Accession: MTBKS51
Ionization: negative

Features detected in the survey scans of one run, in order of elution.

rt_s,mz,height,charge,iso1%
772,208.828,1.3e1,-,-
772,183.013,1.0e1,-,-
772,486.293,3.4e1,-,-
772,100.929,2.7e1,-,-
772,199.854,1.2e1,-,-
772,299.250,1.1e1,-,-
773,138.866,1.6e1,-,-
774,187.975,4.9e0,-,-
774,125.876,1.8e1,-,-
774,118.926,7.3e0,-,-
774,167.856,4.1e0,-,-
775,518.952,8.1e0,-,-
775,162.841,4.8e1,-,-
775,195.810,4.5e1,-,-
775,160.841,4.5e1,-,-
775,140.870,7.1e0,-,-
775,320.736,7.1e0,-,-
775,188.856,7.1e0,-,-
775,132.900,4.1e0,-,-
775,132.864,3.0e0,-,-
776,136.878,2.0e1,-,-
777,117.925,2.4e1,-,-
777,174.874,6.1e0,-,-
777,164.838,1.5e1,-,-
778,208.820,8.1e0,-,-
778,316.739,1.1e1,-,-
778,120.901,7.1e0,-,-
778,108.899,4.1e0,-,-
779,263.163,5.2e1,-,-
779,134.890,4.3e1,-,-
779,219.840,6.1e0,-,-
779,199.808,3.3e1,-,-
779,486.277,2.7e1,-,-
779,127.872,1.3e1,-,-
779,141.871,5.1e0,-,-
780,136.868,1.8e1,-,-
781,160.838,3.5e1,-,-
781,314.718,8.1e0,-,-
782,518.964,1.2e1,-,-
782,178.865,1.2e1,-,-
782,293.177,1.2e1,-,-
783,117.928,2.4e1,-,-
783,264.161,1.6e1,-,-
783,118.903,7.1e0,-,-
783,300.258,5.1e0,-,-
784,136.894,1.9e1,-,-
784,176.827,1.8e1,-,-
784,324.736,4.1e0,-,-
784,171.830,6.3e0,-,-
785,199.802,2.0e1,-,-
785,299.257,2.8e1,-,-
785,153.871,6.1e0,-,-
786,174.828,3.5e1,-,-
786,100.931,3.3e1,-,-
787,486.283,2.9e1,-,-
787,127.868,1.4e1,-,-
787,206.825,9.1e0,-,-
788,405.265,2.3e1,-,-
788,164.840,1.6e1,-,-
788,206.974,9.1e0,-,-
788,200.850,6.8e0,-,-
788,429.799,6.1e0,-,-
789,265.156,8.1e0,-,-
789,199.804,2.4e1,-,-
790,160.842,3.6e1,-,-
790,118.903,1.0e1,-,-
790,134.892,3.4e1,-,-
790,306.750,5.1e0,-,-
791,114.938,9.1e0,-,-
791,178.830,6.1e0,-,-
791,339.194,7.1e0,-,-
792,174.828,5.3e1,-,-
792,138.866,1.7e1,-,-
792,118.929,1.3e1,-,-
792,112.986,1.0e1,-,-
792,151.874,6.1e0,-,-
792,118.013,4.1e0,-,-
792,206.968,7.8e0,-,-
792,887.689,3.2e0,-,-
793,162.842,2.9e1,-,-
794,125.933,7.4e0,-,-
794,309.169,1.2e1,-,-
794,102.946,1.2e1,-,-
794,713.158,5.1e0,-,-
795,314.726,1.4e1,-,-
795,161.868,1.2e1,-,-
795,314.714,6.5e0,-,-
796,293.174,9.1e0,-,-
796,129.877,5.1e0,-,-
796,178.984,4.9e0,-,-
796,117.927,2.5e1,-,-
796,114.938,1.2e1,-,-
796,192.821,4.1e0,-,-
797,134.891,4.4e1,-,-
797,241.788,5.4e0,-,-
797,405.262,1.5e1,-,-
797,125.873,1.2e1,-,-
797,309.175,1.2e1,-,-
797,120.911,4.1e0,-,-
798,195.811,3.9e1,-,-
798,127.864,1.1e1,-,-
798,141.868,7.1e0,-,-
799,183.008,1.3e1,-,-
799,124.898,4.1e0,-,-
799,182.862,6.4e0,-,-
800,141.868,7.1e0,-,-
800,171.827,5.1e0,-,-
801,518.953,8.1e0,-,-
801,486.281,2.3e1,-,-
801,141.863,7.1e0,-,-
802,144.915,6.1e0,-,-
802,197.804,3.5e1,-,-
802,119.909,5.1e0,-,-
803,160.843,3.1e1,-,-
803,125.870,1.1e1,-,-
803,481.318,7.1e0,-,-
803,100.931,3.8e1,-,-
803,486.286,2.4e1,-,-
803,159.868,1.1e1,-,-
804,206.969,7.1e0,-,-
804,161.873,1.3e1,-,-
804,321.215,9.1e0,-,-
804,182.866,8.1e0,-,-
804,134.984,4.1e0,-,-
805,163.869,8.7e0,-,-
805,494.106,4.1e0,-,-
806,263.164,3.6e1,-,-
806,699.498,4.1e0,-,-
806,112.984,1.2e1,-,-
806,183.016,1.2e1,-,-
806,208.826,1.1e1,-,-
806,293.180,9.1e0,-,-
806,406.250,5.1e0,-,-
806,155.865,4.1e0,-,-
807,114.936,1.3e1,-,-
807,110.946,4.1e0,-,-
808,118.923,9.1e0,-,-
809,101.930,9.1e0,-,-
809,173.892,3.0e0,-,-
810,100.929,3.5e1,-,-
811,140.867,9.1e0,-,-
811,183.007,9.1e0,-,-
811,117.927,2.5e1,-,-
811,138.875,1.7e1,-,-
811,451.345,7.4e0,-,-
812,136.870,2.1e1,-,-
812,320.743,7.1e0,-,-
812,405.269,2.6e1,-,-
812,125.878,1.2e1,-,-
812,713.160,1.0e1,-,-
813,144.914,5.1e0,-,-
813,174.826,3.8e1,-,-
813,159.866,1.5e1,-,-
813,101.933,1.2e1,-,-
814,153.869,6.1e0,-,-
814,134.887,4.2e1,-,-
815,518.959,6.1e0,-,-
816,199.801,2.0e1,-,-
816,127.872,1.6e1,-,-
816,176.829,1.5e1,-,-
816,485.284,4.7e1,-,-
816,100.931,4.1e1,-,-
816,160.842,2.4e1,-,-
816,180.861,1.3e1,-,-
816,308.755,6.1e0,-,-
817,173.832,9.1e0,-,-
817,162.982,5.1e0,-,-
817,120.900,9.9e0,-,-
817,125.873,9.5e0,-,-
817,312.714,5.3e0,-,-
818,114.933,1.1e1,-,-
818,182.859,9.1e0,-,-
818,669.500,7.1e0,-,-
818,137.006,2.8e1,-,-
818,210.822,1.1e1,-,-
818,713.167,1.0e1,-,-
818,164.833,6.1e0,-,-
819,178.861,1.4e1,-,-
819,264.164,7.3e0,-,-
820,270.861,8.1e0,-,-
820,405.267,2.4e1,-,-
821,485.273,4.3e1,-,-
821,263.161,3.0e1,-,-
821,451.320,9.5e0,-,-
821,129.868,7.1e0,-,-
821,429.786,4.1e0,-,-
822,153.866,1.1e1,-,-
822,206.822,6.1e0,-,-
823,134.893,3.8e1,-,-
823,208.826,1.5e1,-,-
823,101.931,1.3e1,-,-
823,183.857,7.9e0,-,-
823,127.869,5.1e0,-,-
824,100.928,3.7e1,-,-
824,714.166,5.1e0,-,-
824,308.717,4.8e0,-,-
824,738.497,3.0e0,-,-
825,161.878,9.0e0,-,-
825,118.008,5.1e0,-,-
825,140.867,6.1e0,-,-
826,118.898,9.1e0,-,-
826,339.199,8.1e0,-,-
827,138.867,1.8e1,-,-
827,180.864,1.8e1,-,-
827,641.433,4.1e0,-,-
827,437.279,4.1e0,-,-
827,137.009,2.1e1,-,-
828,316.722,1.3e1,-,-
828,113.932,9.1e0,-,-
828,805.533,5.1e0,-,-
829,200.858,1.2e1,-,-
829,118.902,1.1e1,-,-
829,161.858,9.1e0,-,-
829,217.858,4.4e0,-,-
829,136.879,3.4e1,-,-
829,137.006,2.2e1,-,-
830,136.871,3.2e1,-,-
830,263.169,2.8e1,-,-
830,465.329,1.4e1,-,-
830,178.861,1.4e1,-,-
830,134.886,4.7e1,-,-
830,325.185,1.3e1,-,-
830,226.803,5.1e0,-,-
831,160.839,2.7e1,-,-
831,162.839,2.6e1,-,-
831,176.824,1.1e1,-,-
831,686.523,5.1e0,-,-
832,180.860,1.4e1,-,-
832,112.986,1.1e1,-,-
832,128.927,1.0e1,-,-
832,125.926,9.1e0,-,-
833,683.501,8.1e0,-,-
833,339.210,4.1e0,-,-
833,199.805,1.6e1,-,-
833,782.551,3.0e0,-,-
834,263.162,2.6e1,-,-
834,127.870,1.1e1,-,-
836,405.267,3.2e1,-,-
836,161.869,1.5e1,-,-
836,457.791,7.1e0,-,-
836,325.182,2.0e1,-,-
836,159.871,1.0e1,-,-
836,368.974,5.1e0,-,-
837,199.850,1.8e1,-,-
837,125.929,1.4e1,-,-
837,112.982,1.4e1,-,-
837,192.827,6.1e0,-,-
837,127.907,5.1e0,-,-
837,297.237,5.1e0,-,-
838,160.842,2.4e1,-,-
838,118.898,1.3e1,-,-
838,169.902,4.1e0,-,-
838,486.279,1.6e1,-,-
839,117.923,2.9e1,-,-
839,137.008,2.6e1,-,-
839,197.806,1.9e1,-,-
839,138.874,1.9e1,-,-
839,162.839,1.7e1,-,-
839,112.988,1.4e1,-,-
839,183.015,9.1e0,-,-
839,125.873,9.1e0,-,-
840,136.871,2.0e1,-,-
840,263.167,2.8e1,-,-
841,714.186,8.1e0,-,-
842,113.923,1.3e1,-,-
843,123.904,5.1e0,-,-
843,208.824,1.3e1,-,-
843,101.931,1.2e1,-,-
844,199.851,2.0e1,-,-
844,125.870,1.2e1,-,-
844,160.847,1.6e1,-,-
844,206.829,9.8e0,-,-
844,353.200,8.1e0,-,-
845,144.916,9.1e0,-,-
845,128.929,7.1e0,-,-
845,926.207,4.1e0,-,-
845,134.893,4.9e1,-,-
845,465.338,1.2e1,-,-
845,467.325,8.1e0,-,-
845,127.869,7.1e0,-,-
846,263.163,3.3e1,-,-
846,405.263,3.3e1,-,-
846,321.219,1.1e1,-,-
847,316.726,2.1e1,-,-
847,199.847,1.8e1,-,-
848,216.855,1.2e1,-,-
848,195.812,1.6e1,-,-
848,114.935,1.6e1,-,-
848,118.902,1.0e1,-,-
848,265.153,6.1e0,-,-
849,162.835,1.1e1,-,-
849,161.869,1.0e1,-,-
849,495.339,8.1e0,-,-
849,887.703,1.5e1,-,-
849,713.173,1.2e1,-,-
849,353.205,9.1e0,-,-
850,163.861,1.3e1,-,-
850,113.927,1.3e1,-,-
850,485.280,5.1e1,-,-
850,326.762,1.0e1,-,-
851,117.926,3.3e1,-,-
851,325.181,2.7e1,-,-
851,465.326,1.8e1,-,-
851,481.322,1.3e1,-,-
851,159.866,1.1e1,-,-
852,138.876,2.2e1,-,-
852,161.859,1.2e1,-,-
853,180.862,1.7e1,-,-
853,178.862,9.4e0,-,-
853,184.858,5.3e0,-,-
854,606.263,1.4e1,-,-
854,293.188,1.3e1,-,-
854,137.005,2.3e1,-,-
855,325.185,2.3e1,-,-
855,180.858,1.9e1,-,-
856,114.942,1.3e1,-,-
856,112.986,1.0e1,-,-
856,218.817,8.1e0,-,-
856,700.496,7.1e0,-,-
856,140.866,7.1e0,-,-
857,134.889,4.4e1,-,-
857,197.860,1.1e1,-,-
858,137.008,2.0e1,-,-
858,486.285,1.0e1,-,-
858,495.327,1.0e1,-,-
858,101.932,1.2e1,-,-
858,318.734,9.2e0,-,-
858,925.218,5.1e0,-,-
859,197.806,2.6e1,-,-
859,113.922,1.0e1,-,-
860,208.827,1.7e1,-,-
860,160.845,1.5e1,-,-
861,200.854,1.7e1,-,-
861,683.508,1.3e1,-,-
861,467.325,1.3e1,-,-
864,134.895,3.9e1,-,-
864,486.277,1.7e1,-,-
864,888.707,1.2e1,-,-
864,135.895,8.1e0,-,-
864,160.840,1.8e1,-,-
864,136.869,1.2e1,-,-
865,263.164,3.5e1,-,-
865,176.829,1.7e1,-,-
865,102.933,1.6e1,-,-
866,451.338,2.2e1,-,-
866,465.333,2.2e1,-,-
867,180.864,1.9e1,-,-
867,216.849,1.4e1,-,-
867,159.876,1.3e1,-,-
867,140.861,7.0e0,-,-
868,174.828,5.2e1,-,-
868,485.287,3.2e1,-,-
868,180.860,1.5e1,-,-
868,613.389,8.0e0,-,-
869,162.840,1.7e1,-,-
870,326.755,1.1e1,-,-
870,113.927,1.2e1,-,-
871,184.867,8.1e0,-,-
871,925.209,6.1e0,-,-
871,485.272,3.1e1,-,-
871,200.852,1.5e1,-,-
871,171.830,7.3e0,-,-
872,656.432,3.4e1,-,-
872,176.822,1.9e1,-,-
872,104.925,6.1e0,-,-
873,134.892,4.9e1,-,-
873,192.826,6.9e0,-,-
873,263.169,3.0e1,1,28
873,200.856,2.2e1,-,-
873,101.929,1.6e1,-,-
873,310.728,1.2e1,-,-
873,113.921,1.1e1,-,-
873,146.903,7.2e0,-,-
874,657.425,1.3e1,-,-
874,713.164,1.0e1,-,-
874,180.859,1.8e1,-,-
874,162.836,9.5e0,-,-
875,160.837,1.8e1,-,-
875,173.833,5.1e0,-,-
875,218.818,8.1e0,-,-
875,123.899,6.1e0,-,-
876,263.163,3.5e1,-,-
876,176.870,4.1e0,-,-
877,293.175,3.1e1,-,-
877,102.928,1.1e1,-,-
877,308.750,6.1e0,-,-
877,140.869,6.1e0,-,-
877,125.900,5.9e0,-,-
878,669.513,1.9e1,-,-
878,685.508,1.1e1,-,-
878,199.801,9.6e0,-,-
878,174.829,4.9e1,-,-
878,481.326,2.0e1,-,-
879,325.187,3.4e1,-,-
879,409.242,1.8e1,-,-
879,136.886,3.3e1,-,-
879,178.866,1.4e1,-,-
879,310.744,7.1e0,-,-
880,697.489,1.6e1,-,-
880,114.944,1.5e1,-,-
